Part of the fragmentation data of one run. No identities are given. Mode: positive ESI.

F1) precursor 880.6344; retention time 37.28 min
(227.2069, 10000)
(768.8242, 400)
(793.7231, 657)
(795.8445, 431)
(821.2396, 320)
(821.8772, 318)
(822.7765, 468)
(844.6865, 430)
(862.7981, 1448)
(863.8480, 1250)

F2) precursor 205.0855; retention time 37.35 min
(84.0904, 461)
(109.1250, 1475)
(135.1350, 1281)
(146.9711, 531)
(149.1595, 10000)
(159.1889, 666)
(164.1005, 1483)
(177.0161, 2169)
(187.2131, 3118)
(188.2169, 1652)

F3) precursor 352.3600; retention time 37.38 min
(85.0674, 635)
(111.1153, 2747)
(184.1821, 3738)
(212.2326, 5132)
(221.2091, 715)
(254.3049, 8540)
(268.3147, 6094)
(282.3310, 8472)
(295.2474, 628)
(334.4080, 10000)

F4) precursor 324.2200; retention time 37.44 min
(109.0126, 2474)
(111.1296, 10000)
(142.1466, 2778)
(212.2216, 4561)
(225.2155, 2656)
(239.2310, 2937)
(266.1888, 2515)
(268.3334, 8130)
(279.2583, 5820)
(307.3424, 5171)

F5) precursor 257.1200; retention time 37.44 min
(197.1645, 54)
(201.0547, 1189)
(257.1175, 10000)

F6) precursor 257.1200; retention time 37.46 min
(123.0626, 335)
(139.1685, 343)
(173.1440, 450)
(187.2338, 429)
(201.1216, 10000)
(201.9790, 675)
(216.2094, 256)
(221.2162, 269)
(239.2357, 3911)
(240.1608, 1089)

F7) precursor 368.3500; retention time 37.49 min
(95.1174, 5786)
(121.0389, 4661)
(191.1442, 7432)
(269.7395, 10000)
(271.3316, 5630)
(284.3553, 6396)
(311.3284, 6260)
(325.6580, 5327)
(341.3016, 5752)
(353.3375, 8403)

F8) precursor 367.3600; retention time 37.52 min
(111.1038, 774)
(149.1885, 895)
(227.2823, 819)
(255.2509, 1234)
(268.3036, 795)
(282.3345, 1032)
(283.3193, 968)
(310.3646, 848)
(311.3460, 1495)
(349.4323, 10000)

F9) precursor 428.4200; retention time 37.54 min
(218.2568, 1370)
(269.3391, 3193)
(319.0186, 6694)
(341.1580, 8530)
(343.3735, 2101)
(354.4402, 1685)
(372.4207, 10000)
(382.3589, 1576)
(392.7220, 2120)
(411.4165, 7256)

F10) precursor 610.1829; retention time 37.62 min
(149.0450, 1587)
(221.0844, 2400)
(239.0948, 1510)
(281.0516, 1113)
(285.0098, 2844)
(299.0619, 2074)
(355.0702, 10000)
(400.9851, 944)
(415.0369, 990)
(418.9958, 815)

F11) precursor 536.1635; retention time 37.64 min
(149.0449, 5728)
(167.0555, 2268)
(221.0838, 941)
(223.0635, 857)
(225.0430, 733)
(281.0512, 5088)
(299.0619, 10000)
(344.9763, 3259)
(359.0289, 1289)
(415.0364, 1708)

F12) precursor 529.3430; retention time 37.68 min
(417.4948, 558)
(455.4627, 2063)
(469.4908, 285)
(471.3460, 267)
(473.4349, 10000)
(474.3644, 306)
(511.5033, 5039)
(512.5136, 363)

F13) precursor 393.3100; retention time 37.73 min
(253.2372, 305)
(281.3069, 576)
(307.3661, 443)
(309.3426, 10000)
(309.9613, 734)
(337.4070, 1161)
(365.4213, 7485)
(366.1903, 215)
(376.3958, 1655)

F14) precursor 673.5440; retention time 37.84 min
(364.3962, 728)
(476.5591, 10000)
(502.5856, 1302)
(557.6033, 383)
(561.6368, 3384)
(599.7592, 483)
(613.6810, 3079)
(614.7292, 777)
(617.5571, 1215)
(655.7507, 696)

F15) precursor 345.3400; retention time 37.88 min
(93.0981, 6909)
(97.0605, 307)
(163.1390, 405)
(201.1513, 343)
(219.2732, 570)
(233.2365, 377)
(247.1620, 319)
(289.2413, 754)
(327.4076, 10000)
(328.3849, 1057)

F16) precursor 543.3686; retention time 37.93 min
(431.4455, 826)
(483.4749, 1140)
(485.4967, 1427)
(486.5151, 882)
(487.4525, 10000)
(497.5736, 1471)
(498.4670, 6201)
(524.6803, 3438)
(525.5921, 8203)
(526.4772, 1660)

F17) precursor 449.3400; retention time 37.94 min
(123.0924, 2688)
(137.1412, 2781)
(225.2682, 2156)
(371.3452, 5127)
(389.4282, 7812)
(393.3480, 10000)
(417.6646, 3179)
(420.4317, 2006)
(430.8034, 7871)
(433.3920, 3025)

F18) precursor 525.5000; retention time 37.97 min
(255.2128, 1170)
(353.7237, 890)
(462.9079, 898)
(465.4647, 2749)
(480.6876, 2246)
(489.7090, 2317)
(493.5974, 1080)
(506.7560, 1142)
(507.6002, 10000)
(508.6926, 3733)

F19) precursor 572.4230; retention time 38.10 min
(485.5655, 1270)
(512.8263, 439)
(514.5726, 10000)
(515.5052, 905)
(516.5516, 938)
(536.7408, 451)
(553.7986, 1442)
(554.6819, 4143)
(555.5922, 1371)
(563.3697, 595)

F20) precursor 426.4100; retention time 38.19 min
(127.1717, 1155)
(144.1511, 1002)
(267.3320, 2096)
(300.3432, 906)
(352.4364, 815)
(366.3552, 2964)
(370.4073, 10000)
(407.8752, 823)
(409.4642, 9307)
(410.2056, 605)

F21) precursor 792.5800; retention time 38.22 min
(443.4037, 453)
(487.5341, 1536)
(575.6328, 335)
(593.6820, 391)
(707.6976, 350)
(733.8125, 321)
(758.6605, 487)
(774.2479, 681)
(775.0322, 5337)
(775.8019, 10000)

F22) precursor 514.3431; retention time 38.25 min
(402.3846, 1674)
(458.4496, 10000)
(459.3593, 323)
(497.5657, 362)

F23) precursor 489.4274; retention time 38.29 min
(367.3934, 587)
(401.3023, 372)
(429.5173, 752)
(432.7312, 778)
(433.3973, 1847)
(444.4768, 393)
(453.5391, 562)
(471.5465, 10000)
(472.4876, 2007)
(480.9916, 425)

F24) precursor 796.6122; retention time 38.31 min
(227.2667, 10000)
(227.8690, 1378)
(271.3362, 292)
(359.3900, 438)
(737.7181, 632)
(762.7195, 238)
(778.6006, 241)
(779.7372, 596)

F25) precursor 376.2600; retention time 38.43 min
(123.0242, 4510)
(189.2010, 1953)
(249.2796, 2253)
(281.9281, 2032)
(293.3571, 9074)
(302.2950, 8846)
(316.8058, 2206)
(317.8405, 2723)
(318.7831, 3956)
(359.2698, 10000)

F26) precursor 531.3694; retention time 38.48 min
(221.1848, 1134)
(459.4179, 640)
(473.5314, 1674)
(474.6866, 2158)
(475.4712, 4117)
(485.4922, 2400)
(495.5334, 640)
(512.6687, 2536)
(513.6195, 10000)
(514.5143, 1176)

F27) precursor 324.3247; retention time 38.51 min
(97.1171, 10000)
(111.0961, 5898)
(125.1505, 3433)
(153.1837, 1895)
(180.1891, 1150)
(184.2236, 2512)
(224.2779, 673)
(261.2149, 1050)
(279.3128, 5771)
(281.1975, 859)

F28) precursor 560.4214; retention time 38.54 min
(441.4153, 1844)
(442.5247, 1490)
(473.4777, 10000)
(503.5994, 1846)
(504.4941, 1862)
(515.6133, 5215)
(517.5272, 1246)
(541.6714, 6865)
(542.6298, 8760)
(543.5933, 1849)

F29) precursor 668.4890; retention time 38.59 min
(195.1036, 1298)
(196.2345, 10000)
(196.8357, 1174)
(610.6597, 234)
(649.7994, 337)
(650.6978, 647)
(651.7908, 252)

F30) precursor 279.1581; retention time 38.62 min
(149.1051, 1846)
(205.1018, 10000)

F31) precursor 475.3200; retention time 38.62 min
(140.0927, 385)
(306.1308, 859)
(307.1396, 428)
(331.7593, 479)
(361.1959, 902)
(362.1964, 6743)
(363.1992, 10000)
(392.2497, 387)
(418.2584, 1639)
(419.2613, 6167)

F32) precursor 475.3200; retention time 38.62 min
(361.3582, 248)
(362.3271, 799)
(363.3303, 748)
(417.4502, 1329)
(418.4055, 7896)
(419.3745, 10000)
(420.0520, 501)

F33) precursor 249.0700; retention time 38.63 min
(97.9051, 428)
(132.1776, 10000)
(133.1677, 382)
(149.1856, 457)
(160.1924, 730)
(176.2007, 1021)
(180.0001, 339)
(193.1977, 876)
(203.1543, 503)
(232.2764, 596)

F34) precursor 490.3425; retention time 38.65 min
(323.3836, 416)
(347.3451, 366)
(375.2184, 352)
(417.4709, 568)
(431.6704, 787)
(432.8372, 366)
(434.7675, 403)
(455.5073, 1639)
(473.5464, 10000)
(474.4691, 995)

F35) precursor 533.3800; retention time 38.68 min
(315.2296, 421)
(431.8756, 425)
(473.5366, 9722)
(474.4237, 10000)
(475.4876, 2139)
(477.4420, 1026)
(490.6943, 529)
(497.4513, 520)
(514.7377, 1436)
(516.5814, 743)

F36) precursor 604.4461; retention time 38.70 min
(132.1426, 10000)
(473.4200, 994)
(544.7661, 1251)
(546.7234, 1333)
(548.6511, 1814)
(559.6741, 1096)
(568.7948, 1172)
(585.7325, 1041)
(586.6631, 6045)
(587.6970, 2263)

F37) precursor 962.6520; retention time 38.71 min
(287.1949, 6814)
(699.7524, 8985)
(809.7290, 4716)
(842.8174, 4901)
(852.0713, 5747)
(877.7784, 5798)
(902.9075, 5255)
(918.3198, 4885)
(944.7778, 10000)
(945.7708, 5731)

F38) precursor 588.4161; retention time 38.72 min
(503.6157, 1341)
(528.6381, 1975)
(529.6476, 1846)
(530.6140, 4285)
(531.5165, 1796)
(543.6154, 1660)
(552.6666, 1582)
(569.7496, 4022)
(570.7341, 10000)
(571.6718, 1832)

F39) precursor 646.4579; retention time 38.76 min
(533.6862, 474)
(534.7129, 591)
(541.7507, 861)
(548.7596, 709)
(559.7386, 313)
(588.6472, 576)
(590.5568, 626)
(611.6339, 378)
(628.6127, 10000)
(629.7037, 1553)

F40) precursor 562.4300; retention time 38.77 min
(467.2834, 1471)
(473.5514, 2278)
(474.5058, 5176)
(475.5284, 4109)
(476.5005, 1385)
(504.7008, 1875)
(506.6676, 1528)
(517.6219, 1989)
(543.6507, 5962)
(544.6511, 10000)

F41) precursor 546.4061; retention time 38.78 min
(420.5109, 383)
(472.8767, 526)
(473.5168, 10000)
(474.4544, 2494)
(476.5341, 291)
(489.3826, 1638)
(490.3913, 2070)
(527.6848, 1218)
(528.6166, 2065)
(529.6045, 2465)

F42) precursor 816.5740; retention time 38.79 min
(184.1465, 1022)
(631.8314, 1035)
(675.8076, 546)
(702.7209, 2546)
(704.6331, 588)
(757.8074, 678)
(780.7500, 428)
(782.7594, 1990)
(798.8080, 10000)
(799.9866, 762)

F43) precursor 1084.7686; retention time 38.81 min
(227.2668, 4272)
(255.3179, 10000)
(256.1130, 542)
(299.3716, 319)
(359.4122, 317)
(387.4416, 449)
(487.5146, 281)
(515.5726, 332)
(559.6002, 224)
(1068.0698, 2443)

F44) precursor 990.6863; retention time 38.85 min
(479.4536, 8589)
(634.5114, 9853)
(828.8304, 9633)
(870.0312, 9005)
(876.9918, 6578)
(879.0160, 9225)
(905.1688, 6770)
(906.0470, 10000)
(930.9121, 6387)
(962.2645, 7007)

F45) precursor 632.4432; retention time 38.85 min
(142.1228, 10000)
(160.1326, 4590)
(184.0736, 2487)
(207.9977, 1409)
(292.2049, 1213)
(425.4004, 2422)
(519.4126, 1575)
(520.4136, 2188)
(527.3445, 1558)
(545.3583, 8948)

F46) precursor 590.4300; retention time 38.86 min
(116.1071, 9614)
(117.1100, 2856)
(118.1227, 10000)
(133.0857, 1129)
(291.2279, 921)
(292.2920, 510)
(311.2581, 3823)
(361.1839, 1479)
(366.8152, 508)
(428.7934, 512)

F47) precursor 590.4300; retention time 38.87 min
(280.2309, 4058)
(529.7689, 974)
(530.5660, 1304)
(531.6080, 1262)
(532.6860, 1604)
(545.5712, 996)
(571.6769, 1797)
(572.6836, 7140)
(573.5959, 10000)
(575.6326, 1084)

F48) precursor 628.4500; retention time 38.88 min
(156.1465, 10000)
(156.8639, 247)
(341.3399, 290)
(343.3171, 316)
(415.4157, 233)
(473.4593, 4534)
(475.5742, 447)
(555.6714, 646)
(610.7721, 609)
(611.6960, 740)

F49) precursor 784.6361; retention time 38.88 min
(184.0732, 10000)
(185.0772, 1051)
(216.0229, 339)
(312.3271, 386)
(312.3604, 415)
(359.7416, 351)
(361.1878, 427)
(417.2510, 432)
(521.9663, 354)
(601.4830, 1322)

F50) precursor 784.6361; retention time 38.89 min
(184.1447, 462)
(417.4322, 915)
(473.4447, 10000)
(599.7678, 583)
(643.7350, 1066)
(725.6453, 2391)
(741.8021, 357)
(748.9214, 367)
(766.7706, 1682)
(767.7239, 753)

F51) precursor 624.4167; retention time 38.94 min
(295.2079, 1323)
(369.2561, 2785)
(473.7177, 1802)
(539.3066, 1731)
(563.1313, 1691)
(566.7404, 1703)
(568.6552, 3584)
(579.6242, 1477)
(606.6489, 10000)
(607.7259, 5702)

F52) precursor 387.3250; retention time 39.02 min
(173.1179, 828)
(201.1413, 10000)
(201.7774, 814)
(219.1686, 945)
(369.4231, 1259)
(370.3762, 263)

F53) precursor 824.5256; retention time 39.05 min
(184.1871, 2172)
(639.8258, 4038)
(710.8531, 2341)
(737.8042, 2463)
(764.8215, 2534)
(765.7576, 9565)
(781.8040, 4224)
(788.6776, 2393)
(806.7062, 10000)
(807.8662, 2610)

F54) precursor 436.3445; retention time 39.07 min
(379.4374, 216)
(391.4621, 1298)
(418.6948, 2101)
(419.5021, 10000)

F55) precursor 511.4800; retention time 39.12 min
(140.1436, 2720)
(140.8155, 327)
(213.2297, 2212)
(451.2895, 555)
(455.4030, 944)
(478.6575, 1663)
(493.4812, 1174)
(494.6501, 10000)

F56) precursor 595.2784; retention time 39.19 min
(322.1603, 2173)
(521.5693, 249)
(535.7036, 239)
(537.6470, 267)
(538.9244, 335)
(539.5715, 641)
(576.7910, 2052)
(577.8205, 3857)
(578.4561, 10000)
(579.2914, 266)

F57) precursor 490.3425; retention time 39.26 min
(377.4126, 397)
(378.2809, 777)
(432.7588, 631)
(433.4681, 2051)
(434.3967, 10000)
(454.6699, 255)
(455.4770, 321)
(458.7089, 276)
(471.7842, 677)
(473.5135, 1194)

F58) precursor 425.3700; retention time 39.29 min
(123.1551, 854)
(151.1187, 2854)
(152.0183, 1486)
(295.3034, 803)
(355.4104, 787)
(363.6824, 688)
(365.2302, 2255)
(368.4410, 1676)
(369.4474, 10000)
(389.4815, 1439)

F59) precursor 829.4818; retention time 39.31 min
(283.1770, 10000)
(284.1010, 451)
(547.6916, 4231)
(548.6754, 323)
(569.6902, 5200)
(587.7554, 757)
(644.7869, 1366)
(744.7778, 419)
(811.7657, 1423)
(812.8718, 284)

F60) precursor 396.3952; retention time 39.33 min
(112.1527, 2722)
(139.1226, 3496)
(166.2112, 3276)
(167.1465, 2432)
(269.3276, 2561)
(296.9239, 4331)
(319.3389, 4297)
(336.8082, 10000)
(339.3426, 2856)
(361.3853, 6729)

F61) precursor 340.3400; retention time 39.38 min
(227.3268, 527)
(255.4375, 489)
(269.4633, 491)
(282.4376, 530)
(304.4525, 5703)
(305.4668, 3826)
(311.4959, 536)
(321.5440, 538)
(322.4865, 10000)
(323.4556, 7871)

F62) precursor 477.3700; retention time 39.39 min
(209.2005, 1632)
(337.3587, 425)
(379.4101, 390)
(417.4663, 745)
(420.4516, 918)
(421.4342, 3694)
(431.6508, 581)
(445.4741, 531)
(459.5479, 10000)
(460.4654, 1624)

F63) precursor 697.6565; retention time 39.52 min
(577.7499, 1398)
(599.6838, 10000)
(600.6624, 2026)
(623.6403, 952)
(634.6495, 802)
(637.6631, 3936)
(638.6426, 3662)
(639.6498, 1804)
(679.6965, 3616)
(680.6854, 3398)

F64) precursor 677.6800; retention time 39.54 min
(341.3716, 1211)
(533.6050, 1462)
(553.6237, 5293)
(617.6238, 3408)
(619.7094, 4919)
(621.6684, 3862)
(631.7684, 1317)
(633.7593, 1552)
(659.6910, 10000)
(660.7418, 2598)

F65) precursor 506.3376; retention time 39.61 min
(300.8088, 448)
(446.5129, 1459)
(447.7570, 507)
(448.5424, 789)
(460.6864, 497)
(470.6806, 1138)
(487.8167, 1321)
(488.6823, 10000)
(489.5694, 2039)
(497.9118, 494)

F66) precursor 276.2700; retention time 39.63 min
(136.1407, 2559)
(138.1631, 3411)
(192.0957, 3799)
(206.2652, 3567)
(218.2507, 7964)
(220.2640, 5000)
(231.9750, 3594)
(248.2773, 2627)
(258.2634, 9321)
(259.3181, 10000)

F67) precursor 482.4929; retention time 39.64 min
(169.1932, 10000)
(170.0153, 869)
(394.3065, 682)
(419.5084, 739)
(422.5184, 1135)
(425.7534, 1016)
(434.6960, 647)
(436.6567, 1016)
(463.6576, 2052)
(466.2523, 799)

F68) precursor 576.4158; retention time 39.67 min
(476.5646, 1348)
(491.4742, 1834)
(517.6826, 1251)
(518.7083, 1405)
(519.5502, 1269)
(520.3430, 1424)
(531.6677, 1055)
(557.6902, 7076)
(558.6521, 10000)
(559.5090, 3518)

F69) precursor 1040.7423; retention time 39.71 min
(227.2579, 10000)
(228.0107, 451)
(271.2798, 306)
(299.3036, 470)
(359.3674, 367)
(487.5393, 332)
(515.4731, 391)
(531.5701, 654)
(1023.4709, 1443)
(1024.0923, 2947)

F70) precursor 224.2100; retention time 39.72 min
(113.1099, 584)
(124.1270, 10000)
(127.0385, 1220)
(138.1665, 9761)
(138.8480, 1302)
(165.1466, 547)
(168.2016, 282)

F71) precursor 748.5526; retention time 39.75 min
(184.1105, 1675)
(443.4970, 237)
(522.6387, 293)
(607.7292, 349)
(688.5415, 326)
(689.7625, 202)
(729.8763, 289)
(730.8019, 3098)
(731.7410, 10000)

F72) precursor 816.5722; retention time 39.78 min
(184.0867, 672)
(631.8545, 625)
(662.6627, 884)
(675.8474, 417)
(702.7236, 653)
(757.9492, 327)
(780.8060, 1571)
(782.8701, 3962)
(798.8289, 10000)
(799.8672, 678)

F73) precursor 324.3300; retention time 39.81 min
(83.0808, 3870)
(166.1925, 1573)
(167.0238, 1254)
(219.1580, 1447)
(252.8210, 1379)
(255.1714, 1198)
(266.7232, 2800)
(268.2106, 7583)
(279.3499, 10000)
(315.9447, 1926)

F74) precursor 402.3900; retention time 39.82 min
(95.0856, 457)
(97.1007, 401)
(115.0752, 597)
(118.0865, 1122)
(191.1065, 10000)
(192.1097, 2851)
(283.2632, 1639)
(325.3665, 507)
(330.2791, 284)
(384.3289, 469)

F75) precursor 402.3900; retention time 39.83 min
(85.1003, 1061)
(97.1145, 1323)
(115.1150, 10000)
(133.1129, 596)
(191.1591, 3985)
(192.1570, 1853)
(314.3772, 569)
(346.3289, 733)
(357.2326, 647)
(385.4579, 2919)

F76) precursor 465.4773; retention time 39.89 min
(381.1814, 571)
(395.4420, 368)
(408.7971, 504)
(409.4885, 10000)
(410.3182, 475)
(420.5059, 8294)
(421.4922, 439)
(437.7180, 571)
(446.6688, 1185)
(448.4088, 2736)

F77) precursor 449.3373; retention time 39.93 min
(151.1747, 3395)
(337.2328, 4600)
(365.2357, 3056)
(373.7567, 3143)
(390.4580, 4020)
(392.6992, 3295)
(393.4744, 10000)
(430.7909, 7450)
(432.4351, 6490)
(433.2609, 3953)

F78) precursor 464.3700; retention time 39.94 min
(404.6860, 253)
(419.4399, 10000)
(420.1400, 607)
(428.6560, 203)
(445.6523, 1065)
(447.4768, 1287)

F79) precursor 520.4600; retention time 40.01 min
(407.5005, 10000)
(408.5038, 3133)
(463.5516, 219)
(502.6557, 581)
(503.5639, 274)

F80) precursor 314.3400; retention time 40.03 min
(296.3315, 363)
(314.3420, 10000)

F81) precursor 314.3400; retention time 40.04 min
(124.0388, 2466)
(268.3077, 2941)
(297.3497, 10000)
(300.3254, 3944)

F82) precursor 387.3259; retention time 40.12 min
(173.1655, 789)
(201.1706, 10000)
(201.8425, 1232)
(219.1973, 818)
(369.2910, 828)
(370.4568, 1100)

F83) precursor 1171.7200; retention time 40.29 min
(824.1427, 6973)
(880.1910, 5740)
(915.3593, 4519)
(1053.4119, 6227)
(1065.7866, 6411)
(1084.9492, 10000)
(1104.8499, 5677)
(1111.5872, 4888)
(1143.3042, 6311)
(1154.0768, 7360)

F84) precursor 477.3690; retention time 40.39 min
(225.2537, 1018)
(323.4008, 1386)
(389.4667, 1216)
(403.4875, 1156)
(416.7317, 1222)
(419.3547, 4871)
(421.4462, 10000)
(441.5083, 3364)
(458.6689, 5893)
(460.4683, 8564)

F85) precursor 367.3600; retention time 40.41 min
(125.1356, 339)
(139.1607, 326)
(205.2553, 458)
(213.1511, 468)
(227.2773, 758)
(307.3615, 495)
(309.3386, 662)
(311.2608, 2888)
(349.4027, 10000)
(350.3814, 826)

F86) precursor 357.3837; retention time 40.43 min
(113.0890, 1134)
(203.2276, 1737)
(231.2865, 5425)
(235.2898, 1466)
(254.7665, 1885)
(257.3063, 1120)
(273.3362, 1560)
(313.3832, 10000)
(338.7214, 8164)
(340.3694, 2291)

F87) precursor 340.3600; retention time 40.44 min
(71.0799, 4268)
(99.0506, 2681)
(183.2322, 3435)
(196.1939, 1027)
(236.2379, 1029)
(240.1425, 1510)
(266.3184, 2330)
(280.3497, 10000)
(295.2802, 1064)
(325.1580, 1169)

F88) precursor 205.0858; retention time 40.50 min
(95.1012, 825)
(105.1368, 349)
(119.1231, 1039)
(135.1772, 3101)
(138.8448, 341)
(149.1318, 10000)
(162.0457, 1209)
(164.0860, 822)
(168.1551, 468)
(188.1967, 2661)

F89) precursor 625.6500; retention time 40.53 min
(493.5854, 2832)
(551.6331, 1901)
(565.7483, 2403)
(567.6215, 3164)
(568.6478, 1612)
(569.5975, 6427)
(589.8157, 1207)
(590.7294, 1174)
(607.6473, 10000)
(608.6392, 3465)

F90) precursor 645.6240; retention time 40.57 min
(490.5656, 1011)
(532.6016, 2267)
(533.5822, 10000)
(542.6520, 1357)
(582.7145, 1230)
(589.4957, 1139)
(598.7482, 6057)
(627.7838, 2742)
(628.7511, 1394)
(630.7421, 1241)

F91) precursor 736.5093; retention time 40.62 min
(184.1016, 2285)
(373.4605, 2109)
(595.7910, 2830)
(612.6416, 1735)
(621.7062, 1342)
(638.8573, 1729)
(676.5831, 2112)
(677.7751, 2205)
(718.7117, 10000)
(719.6743, 1357)

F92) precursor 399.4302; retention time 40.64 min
(191.1523, 4653)
(231.2453, 4983)
(232.2443, 6450)
(274.2581, 2026)
(299.2038, 3821)
(300.3087, 5474)
(311.3850, 1975)
(344.3700, 1494)
(365.3060, 1588)
(383.4397, 10000)

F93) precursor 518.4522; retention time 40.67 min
(251.2829, 502)
(291.2445, 1043)
(363.4197, 1277)
(389.4799, 290)
(405.4652, 1663)
(406.4615, 10000)
(407.3200, 337)
(473.4453, 1267)
(501.5502, 2573)
(502.5308, 409)

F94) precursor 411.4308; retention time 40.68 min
(155.1840, 1603)
(217.1551, 4002)
(285.3260, 6488)
(327.3835, 3368)
(353.7554, 1880)
(364.6558, 1892)
(368.8323, 2376)
(376.3847, 2734)
(392.4448, 7092)
(394.4595, 10000)

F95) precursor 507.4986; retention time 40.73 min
(225.1203, 1253)
(227.2617, 5320)
(347.3039, 1191)
(433.5305, 2531)
(448.5315, 1565)
(451.4034, 3766)
(460.7611, 5051)
(461.7245, 3019)
(490.6827, 3656)
(499.0002, 10000)

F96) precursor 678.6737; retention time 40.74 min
(133.0858, 618)
(184.0734, 10000)
(185.0774, 2141)
(186.0779, 1223)
(291.2327, 447)

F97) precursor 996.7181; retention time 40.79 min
(227.2208, 5977)
(227.9135, 347)
(255.2835, 10000)
(387.3298, 279)
(510.5693, 373)
(515.4634, 321)
(531.4727, 278)
(559.4832, 289)
(979.0984, 427)
(979.9265, 1881)

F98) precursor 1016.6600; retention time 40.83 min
(511.7288, 1504)
(528.8007, 5874)
(529.8368, 8198)
(530.7454, 5444)
(691.8668, 2399)
(692.8506, 4211)
(836.9856, 1985)
(853.4681, 1991)
(854.7100, 10000)
(999.0920, 2627)

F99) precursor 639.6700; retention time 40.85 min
(515.6888, 3133)
(527.6492, 2024)
(563.4744, 1752)
(565.7317, 1693)
(576.8405, 1692)
(579.6894, 5012)
(581.6584, 3112)
(583.5605, 6152)
(621.5712, 10000)
(622.6368, 2013)

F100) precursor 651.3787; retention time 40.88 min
(184.0734, 1542)
(185.0769, 330)
(483.1933, 1105)
(539.2554, 10000)
(595.3180, 5142)
(651.3813, 1122)

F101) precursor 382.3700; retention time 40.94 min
(109.1196, 2212)
(137.1822, 1307)
(193.2079, 1355)
(269.2562, 2170)
(305.2264, 1880)
(311.3654, 10000)
(324.3678, 4221)
(341.1425, 4465)
(349.4077, 2373)
(363.6542, 5239)

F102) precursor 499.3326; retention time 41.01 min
(387.2084, 1704)
(443.2707, 10000)
(499.3335, 1192)

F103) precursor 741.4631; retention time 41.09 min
(195.0649, 5259)
(195.8884, 748)
(429.3876, 451)
(547.6671, 5625)
(569.6536, 10000)
(587.7686, 650)
(599.6750, 429)
(600.7327, 6431)
(723.7695, 1080)
(724.8066, 406)

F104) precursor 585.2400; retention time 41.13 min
(211.2170, 1663)
(340.1064, 1091)
(529.5297, 266)
(566.7914, 1104)
(568.2735, 10000)

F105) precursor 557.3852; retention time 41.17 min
(445.5443, 905)
(494.9297, 619)
(499.7069, 771)
(500.5933, 825)
(501.5008, 10000)
(511.7849, 673)
(538.6816, 3862)
(539.6923, 5922)
(540.6487, 925)
(549.1413, 617)

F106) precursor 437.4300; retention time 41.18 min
(121.1515, 897)
(125.1697, 10000)
(165.1909, 7896)
(165.8513, 900)
(324.6546, 868)
(377.4177, 3699)
(392.4544, 3323)
(418.8004, 1941)

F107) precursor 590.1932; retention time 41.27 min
(505.4595, 1259)
(529.7053, 1492)
(530.4953, 766)
(531.6218, 1065)
(533.5672, 841)
(534.5776, 887)
(571.8250, 7067)
(572.7052, 8304)
(573.5513, 10000)
(574.7883, 710)

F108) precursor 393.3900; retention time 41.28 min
(109.1354, 959)
(123.1433, 1062)
(141.1835, 454)
(151.1507, 1234)
(169.1989, 445)
(267.3346, 440)
(280.3392, 527)
(281.3163, 1008)
(333.4083, 521)
(376.4362, 10000)

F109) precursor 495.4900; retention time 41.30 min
(226.2510, 507)
(435.3260, 961)
(436.5332, 436)
(437.6821, 641)
(439.4320, 2158)
(450.6552, 1443)
(453.5420, 946)
(467.8207, 442)
(476.7202, 1261)
(477.5775, 10000)

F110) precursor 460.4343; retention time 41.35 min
(113.1158, 2722)
(131.0189, 10000)
(149.1918, 529)
(397.4021, 537)
(400.4048, 538)
(402.2710, 561)
(403.4628, 824)
(404.4595, 1798)
(415.4584, 1436)
(443.5212, 1747)

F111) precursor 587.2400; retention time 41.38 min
(211.2688, 1149)
(342.0568, 1637)
(513.6679, 873)
(528.7617, 816)
(529.6001, 1171)
(530.6082, 764)
(531.7817, 873)
(568.5380, 1165)
(569.7655, 7939)
(570.3860, 10000)

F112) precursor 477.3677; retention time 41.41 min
(109.0312, 349)
(151.1590, 781)
(393.4066, 464)
(403.4826, 287)
(417.5102, 483)
(418.4680, 309)
(421.3752, 1873)
(458.5439, 1208)
(459.5398, 10000)
(460.4980, 1550)

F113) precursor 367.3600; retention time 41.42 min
(97.1051, 2690)
(111.1357, 2600)
(123.1605, 5264)
(213.2361, 3782)
(253.2962, 3347)
(265.3250, 2192)
(269.2391, 8960)
(309.3441, 3025)
(311.3221, 10000)
(323.6550, 2214)

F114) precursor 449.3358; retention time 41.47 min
(165.1568, 576)
(391.4749, 808)
(392.6700, 518)
(393.4056, 2749)
(403.4956, 490)
(413.4987, 1257)
(419.4958, 493)
(430.4945, 798)
(431.5209, 10000)
(432.3190, 744)

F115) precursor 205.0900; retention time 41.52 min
(84.0847, 634)
(84.9851, 646)
(95.1100, 1665)
(109.1403, 1274)
(113.1032, 555)
(123.1459, 1065)
(149.1417, 10000)
(149.9173, 1161)
(159.1477, 766)
(163.2082, 3762)

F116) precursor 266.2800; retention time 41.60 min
(136.1417, 338)
(140.1621, 2133)
(154.1996, 3123)
(167.2192, 10000)
(168.1885, 912)
(181.2137, 757)
(194.2081, 6802)
(238.1554, 201)
(248.2985, 5640)

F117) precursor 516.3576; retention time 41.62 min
(383.3256, 695)
(404.4839, 1245)
(453.2927, 777)
(456.4598, 754)
(458.3769, 866)
(460.4707, 10000)
(486.6692, 1418)
(497.7940, 1317)
(498.5863, 8845)
(499.5817, 4149)

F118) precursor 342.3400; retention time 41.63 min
(71.9660, 537)
(178.1904, 544)
(186.1938, 399)
(219.2375, 705)
(257.2787, 472)
(299.2728, 828)
(311.7864, 616)
(314.8007, 691)
(326.3495, 10000)
(327.2415, 707)

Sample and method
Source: Homo sapiens
Acquired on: LTQ Orbitrap Velos
Preparation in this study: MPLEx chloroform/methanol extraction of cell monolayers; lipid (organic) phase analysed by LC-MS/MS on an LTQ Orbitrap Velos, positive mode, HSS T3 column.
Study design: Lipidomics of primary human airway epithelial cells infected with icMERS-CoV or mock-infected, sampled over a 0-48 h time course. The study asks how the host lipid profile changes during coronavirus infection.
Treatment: icMERS-CoV infection
Method: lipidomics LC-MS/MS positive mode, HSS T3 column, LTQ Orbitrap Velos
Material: primary human airway epithelial cells
Time: 48 h
Project: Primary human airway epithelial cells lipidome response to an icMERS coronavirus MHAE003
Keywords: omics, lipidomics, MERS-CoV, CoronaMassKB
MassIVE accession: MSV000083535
